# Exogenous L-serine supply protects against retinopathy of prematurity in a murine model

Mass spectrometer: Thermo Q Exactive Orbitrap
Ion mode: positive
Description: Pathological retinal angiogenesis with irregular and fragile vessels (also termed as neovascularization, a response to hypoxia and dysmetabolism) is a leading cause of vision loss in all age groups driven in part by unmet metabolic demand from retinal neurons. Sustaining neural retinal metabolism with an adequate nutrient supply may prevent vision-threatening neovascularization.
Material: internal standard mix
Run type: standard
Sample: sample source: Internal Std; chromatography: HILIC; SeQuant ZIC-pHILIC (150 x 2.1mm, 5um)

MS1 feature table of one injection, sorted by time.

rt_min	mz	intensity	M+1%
18.36	359.0247	1.4e4	-
18.36	226.0911	9.4e3	-
18.36	141.0656	6.7e3	-
18.36	94.0656	6.7e3	-
18.36	184.1804	6.1e3	-
18.38	318.9380	6.5e3	-
18.41	104.1267	6.4e3	-
18.43	181.1218	5.9e3	-
18.45	288.2022	7.7e3	-
18.45	134.1174	6.9e3	-
18.48	74.1088	8.2e3	-
18.48	99.0920	6.7e3	-
18.50	180.0441	6.7e3	-
18.52	142.0861	6.0e3	-
18.54	81.0704	7.8e3	-
18.54	252.9965	6.3e3	-
18.57	304.2475	6.3e3	-
18.59	109.0763	1.8e4	-
18.59	142.0515	7.3e3	-
18.59	233.0626	5.9e3	-
18.66	144.9506	2.3e4	-
18.66	294.9718	1.0e4	-
18.68	126.1026	2.3e4	-
18.68	352.9082	1.0e4	-
18.68	88.0220	7.5e3	-
18.71	152.0914	4.0e4	-
18.73	161.0917	6.3e3	-
18.75	221.1491	7.8e3	-
18.75	78.3374	6.2e3	-
18.77	74.0857	8.7e3	-
18.77	194.1171	7.7e3	-
18.80	196.9539	1.1e4	-
18.80	264.0366	1.1e4	-
18.80	163.0750	6.8e3	-
18.82	282.0470	2.5e4	-
18.82	210.1960	6.7e3	-
18.82	200.0732	6.1e3	-
18.86	253.9453	1.3e4	-
18.91	221.7324	5.9e3	-
18.93	364.8357	2.1e4	-
18.93	315.2999	9.9e3	-
18.93	386.8177	8.2e3	-
18.93	313.2842	6.3e3	-
18.96	342.8538	3.5e4	-
18.96	203.1385	5.9e3	-
18.98	118.0328	6.6e3	-
18.98	137.1071	6.5e3	-
19.00	354.9249	7.7e3	-
19.02	145.0132	2.2e4	-
19.02	225.1955	6.4e3	-
19.05	116.0020	2.3e4	-
19.05	138.0548	7.2e3	-
19.09	141.0507	5.7e4	-
19.09	118.0350	7.3e3	-
19.09	258.9750	6.5e3	-
19.11	208.9903	1.1e4	-
19.11	388.3412	7.3e3	-
19.11	212.8965	6.6e3	-
19.11	152.1067	5.9e3	-
19.16	241.0310	1.2e4	-
19.16	277.9817	9.5e3	-
19.18	88.0220	6.4e3	-
19.18	78.3370	6.1e3	-
19.21	86.0828	1.6e4	-
19.23	282.0512	1.3e4	-
19.25	84.4271	8.0e3	-
19.25	120.1020	7.0e3	-
19.37	278.9943	1.4e4	-
19.39	86.0824	2.8e4	-
19.39	144.9501	2.2e4	-
19.39	74.0854	1.0e4	-
19.39	113.0541	7.0e3	-
19.41	332.9517	1.7e4	-
19.41	275.9272	1.3e4	-
19.41	124.0437	8.4e3	-
19.41	99.0920	6.4e3	-
19.41	318.9379	6.4e3	-
19.43	142.0515	8.3e3	-
19.43	191.1102	6.2e3	-
19.46	259.9497	1.1e4	-
19.48	246.1554	9.9e3	-
19.48	242.1048	7.5e3	-
19.50	204.0138	6.6e3	-
19.50	255.9742	6.3e3	-
19.50	124.1121	5.9e3	-
19.53	256.9721	6.7e3	-
19.57	84.4264	6.4e3	-
19.62	87.0939	7.0e3	-
19.62	148.0965	6.4e3	-
19.67	205.1541	1.1e4	-
19.67	159.0469	6.9e3	-
19.67	81.0704	6.8e3	-
19.67	380.9161	6.7e3	-
19.67	140.0816	5.9e3	-
19.69	277.0887	2.8e4	-
19.69	240.9975	2.8e4	-
19.71	116.0820	2.9e4	-
19.71	156.1016	6.5e3	-
19.71	314.2682	6.4e3	-
19.73	240.0041	1.4e4	-
19.73	225.0535	7.8e3	-
19.73	78.3373	7.0e3	-
19.73	382.8758	6.3e3	-
19.73	286.9674	6.3e3	-
19.73	192.1590	6.0e3	-
19.73	224.9875	5.9e3	-
19.76	254.9746	5.2e4	-
19.76	94.0655	7.8e3	-
19.76	84.4262	6.9e3	-
19.76	255.9741	6.1e3	-
19.76	161.0957	6.1e3	-
19.78	265.0339	9.2e3	-
19.78	338.8691	7.2e3	-
19.80	240.0003	3.7e4	17
19.83	86.1115	2.2e4	-
19.83	274.9309	1.5e4	-
19.83	439.1415	9.3e3	-
19.83	299.9636	8.9e3	-
19.83	93.0407	7.1e3	-
19.87	216.0349	1.3e4	-
19.87	142.0514	6.5e3	-
19.89	279.0110	2.5e4	-
19.89	98.0604	5.9e3	-
19.92	299.0191	8.5e3	-
19.92	322.8252	6.3e3	-
19.92	356.8795	6.3e3	-
19.92	103.0869	6.0e3	-
19.96	145.0138	2.3e4	-
19.96	256.9721	6.5e3	-
19.99	416.3724	6.6e3	-
19.99	141.0656	6.2e3	-
20.01	78.9848	7.3e3	-
20.03	217.1065	9.9e3	-
20.03	290.9049	8.3e3	-
20.03	368.8822	7.1e3	-
20.05	124.0411	1.7e4	-
20.05	236.8987	1.0e4	-
20.05	75.0559	8.6e3	-
20.05	187.1436	7.1e3	-
20.05	154.1335	6.7e3	-
20.08	96.0115	1.0e4	-
20.08	97.0652	7.8e3	-
20.08	84.4270	6.8e3	-
20.10	142.0514	7.4e3	-
20.10	391.9595	6.5e3	-
20.12	303.0306	8.5e3	-
20.12	184.0600	7.5e3	-
20.15	298.0210	7.8e3	-
20.15	210.8983	6.0e3	-
20.17	164.0665	3.3e4	-
20.21	138.0547	6.7e3	-
20.24	243.2061	6.9e3	-
20.24	200.0732	6.5e3	-
20.26	255.9781	7.1e3	-
20.26	126.1277	6.5e3	-
20.26	97.0400	6.3e3	-
20.26	152.1067	6.0e3	-
20.26	78.3372	5.9e3	-
20.31	313.2841	5.9e3	-
20.31	227.1133	5.9e3	-
20.37	76.0763	2.4e4	-
20.40	356.2896	6.1e3	-
20.42	137.9836	1.3e4	-
20.42	110.0603	7.0e3	-
20.42	93.0407	6.0e3	-
20.42	225.1955	5.9e3	-
20.44	96.9577	2.1e4	-
20.44	139.9877	5.8e3	-
20.47	159.0468	6.1e3	-
20.47	113.0540	6.0e3	-
20.49	84.4274	6.7e3	-
20.49	107.0858	6.1e3	-
20.49	288.2023	5.9e3	-
20.51	200.1833	6.6e3	-
20.53	155.0787	2.3e4	-
20.53	173.0805	7.2e3	-
20.56	177.0606	6.6e3	-
20.56	136.1119	6.3e3	-
20.56	198.9490	6.2e3	-
20.58	287.2361	6.0e3	-
20.60	145.0130	2.3e4	-
20.60	210.1959	6.7e3	-
20.63	258.9157	1.1e4	-
20.63	74.0857	9.2e3	-
20.63	146.9485	9.0e3	-
20.63	111.1170	8.0e3	-
20.63	153.0907	6.5e3	-
20.67	210.8982	8.3e3	-
20.70	246.0761	7.3e3	-
20.70	125.0902	6.6e3	-
20.70	101.0600	6.4e3	-
20.72	105.9537	3.9e4	-
20.72	231.0466	1.7e4	-
20.72	417.8646	1.3e4	-
20.74	144.9503	2.3e4	-
20.74	112.0871	1.5e4	-
20.74	146.9476	1.1e4	-
20.74	356.8796	7.9e3	-
20.76	203.0520	1.4e4	-
20.76	274.8931	1.0e4	-
20.76	338.8691	9.7e3	-
20.79	324.9206	1.3e4	-
20.79	164.9951	1.1e4	-
20.79	402.8980	6.9e3	-
20.81	230.0531	3.7e4	-
20.81	144.9510	2.0e4	-
20.81	163.0750	6.5e3	-
20.81	118.0320	6.0e3	-
20.83	161.0237	1.2e4	-
20.86	189.1341	2.9e4	-
20.86	142.9479	2.6e4	-
20.88	230.0493	2.4e4	-
20.88	380.9160	7.8e3	-
20.88	102.0553	6.7e3	-
20.90	143.0483	1.0e4	-
20.90	147.1125	9.5e3	-
20.90	144.0630	7.7e3	-
20.90	142.0514	7.1e3	-
20.90	84.4271	6.9e3	-
20.90	242.1048	6.8e3	-
20.90	280.9102	6.6e3	-
20.90	138.0911	6.2e3	-
20.93	251.0313	1.0e4	-
20.93	304.9464	8.8e3	-
20.93	94.0655	7.9e3	-
20.95	164.9202	8.1e3	-
20.95	308.8851	7.7e3	-
20.97	208.9380	9.1e3	-
20.97	128.9798	8.6e3	-
20.97	129.9567	8.5e3	-
20.97	130.0610	6.4e3	-
20.97	226.9039	6.1e3	-
20.97	192.1589	6.0e3	-
20.97	120.0808	5.9e3	-
21.00	278.9024	3.7e4	-
21.00	314.8856	6.9e3	-
21.00	360.8509	6.7e3	-
21.00	182.1648	6.5e3	-
21.00	416.3724	6.5e3	-
21.00	250.0792	6.3e3	-
21.00	380.8574	6.2e3	-
21.02	140.9588	1.9e4	-
21.02	88.4352	5.9e3	-
21.02	179.0633	5.9e3	-
21.04	322.8662	1.0e4	-
21.04	78.9848	6.8e3	-
21.04	181.1178	6.3e3	-
21.04	78.3378	5.9e3	-
21.09	202.9329	1.4e4	-
21.09	186.9114	1.2e4	-
21.09	231.0653	7.6e3	-
21.09	264.8886	6.6e3	-
21.11	242.9721	3.9e4	-
21.11	218.9359	3.3e4	-
21.11	131.1178	3.3e4	-
21.11	162.9287	2.5e4	-
21.11	300.8843	2.4e4	-
21.11	136.9496	1.4e4	-
21.11	380.8736	9.8e3	-
21.11	298.9080	9.7e3	-
21.11	318.8993	7.8e3	-
21.13	164.9297	2.6e4	-
21.13	340.8814	1.9e4	-
21.13	120.9723	1.3e4	-
21.13	142.0515	7.4e3	-
21.13	280.8988	6.3e3	-
21.16	203.9551	7.3e3	-
21.16	187.1436	6.6e3	-
21.18	128.9268	8.4e3	-
21.18	212.8964	7.0e3	-
21.20	274.9095	4.8e4	-
21.20	124.0437	6.7e3	-
21.20	124.1120	6.7e3	-
21.20	267.1080	6.2e3	-
21.23	264.9540	2.5e4	-
21.23	186.9436	2.1e4	-
21.23	260.1711	6.6e3	-
21.25	268.8926	1.6e4	-
21.27	144.9510	2.0e4	-
21.27	74.1088	1.1e4	-
21.27	279.9020	7.4e3	-
21.27	126.0661	7.3e3	-
21.27	174.0383	6.8e3	-
21.27	75.0559	6.5e3	-
21.27	182.1647	6.2e3	-
21.27	184.0600	6.2e3	-
21.27	365.1046	5.9e3	-
21.30	240.9176	2.7e4	-
21.30	242.9067	1.0e4	-
21.30	146.9484	9.0e3	-
21.30	169.1331	7.8e3	-
21.30	226.9359	7.4e3	-
21.30	81.0704	7.3e3	-
21.30	262.8995	7.1e3	-
21.30	222.9854	6.3e3	-
21.32	122.0064	1.2e4	-
21.32	126.1276	7.2e3	-
21.34	168.9457	4.3e4	-
21.34	198.9491	6.4e3	-
21.34	114.0551	6.1e3	-
21.36	202.9210	3.4e4	-
21.36	226.9039	6.4e3	-
21.41	356.8552	1.5e4	-
21.41	91.0870	6.9e3	-
21.43	191.1385	1.2e4	-
21.43	396.8477	8.6e3	-
21.43	299.0192	6.6e3	-
21.43	323.1629	6.4e3	-
21.43	202.8854	6.0e3	-
21.46	256.8915	1.3e4	-
21.46	316.8583	1.2e4	-
21.46	294.8764	1.2e4	-
21.46	258.9460	1.2e4	-
21.46	280.9279	9.9e3	-
21.46	218.9069	9.7e3	-
21.46	293.0625	7.5e3	-
21.46	236.8987	7.3e3	-
21.46	334.8732	5.9e3	-
21.48	365.0476	2.0e4	-
21.48	234.9098	1.2e4	-
21.48	304.2475	7.8e3	-
21.48	318.9127	7.6e3	-
21.50	206.0241	1.3e4	-
21.50	178.9025	1.2e4	-
21.50	194.8764	1.0e4	-
21.50	218.8914	9.9e3	-
21.50	234.8807	7.4e3	-
21.50	332.8321	7.2e3	-
21.50	87.0445	6.6e3	-
21.50	145.1333	6.5e3	-
21.50	93.0406	6.3e3	-
21.53	196.8774	8.0e3	-
21.55	234.8688	1.9e4	-
21.55	344.8392	1.1e4	-
21.55	160.9377	8.6e3	-
21.55	356.7772	5.9e3	-
21.57	338.8052	4.4e4	-
21.57	216.8673	4.2e4	-
21.57	138.9192	4.2e4	-
21.57	404.7770	3.3e4	-
21.57	284.8370	2.2e4	-
21.57	420.7507	2.0e4	-
21.57	354.7790	1.8e4	-
21.57	324.8294	1.6e4	-
21.57	340.8034	1.5e4	-
21.57	300.8109	1.5e4	-
21.57	382.7949	1.5e4	-
21.57	460.7435	1.2e4	-
21.57	466.7771	1.1e4	-
21.57	314.7866	1.0e4	-
21.57	218.8654	9.7e3	-
21.57	406.7751	9.0e3	-
21.57	180.8711	6.7e3	-
21.57	482.7516	6.7e3	-
21.57	232.8413	6.6e3	-
21.57	262.0499	6.3e3	-
21.57	112.9314	6.0e3	-
21.57	140.9172	5.9e3	-
21.59	444.7696	2.3e4	-
21.59	74.0853	1.2e4	-
21.59	145.0144	1.2e4	-
21.59	390.8011	9.8e3	-
21.59	300.8404	8.8e3	-
21.59	260.8569	8.0e3	-
21.59	566.7079	7.8e3	-
21.59	137.1071	7.2e3	-
21.59	353.9353	6.5e3	-
21.59	356.2900	6.4e3	-
21.59	287.2361	6.2e3	-
21.62	96.9281	5.6e4	-
21.62	510.7414	1.8e4	-
21.62	526.7155	1.2e4	-
21.62	550.7335	5.9e3	-
21.64	388.8029	5.4e4	-
21.64	428.7956	3.1e4	-
21.64	268.8629	2.1e4	-
21.64	366.8210	1.8e4	-
21.64	450.8035	9.3e3	-
21.64	488.7594	7.2e3	-
21.64	412.8474	7.0e3	-
21.64	496.7654	6.6e3	-
21.64	428.8211	6.5e3	-
21.66	175.1437	5.7e4	10
21.66	494.7671	2.3e4	-
21.66	308.8553	1.6e4	-
21.66	472.7854	9.0e3	-
21.66	616.7058	8.5e3	-
21.66	284.8664	5.9e3	-
21.69	350.8470	2.3e4	-
21.69	456.8113	1.4e4	-
21.69	540.7935	8.5e3	-
21.69	210.1958	7.0e3	-
21.69	154.1335	6.2e3	-
21.71	412.8214	4.9e4	-
21.71	478.7933	3.5e4	-
21.71	144.8951	3.1e4	-
21.71	600.7314	1.5e4	-
21.71	414.8196	8.3e3	-
21.71	84.4253	7.3e3	-
21.71	496.8295	6.9e3	-
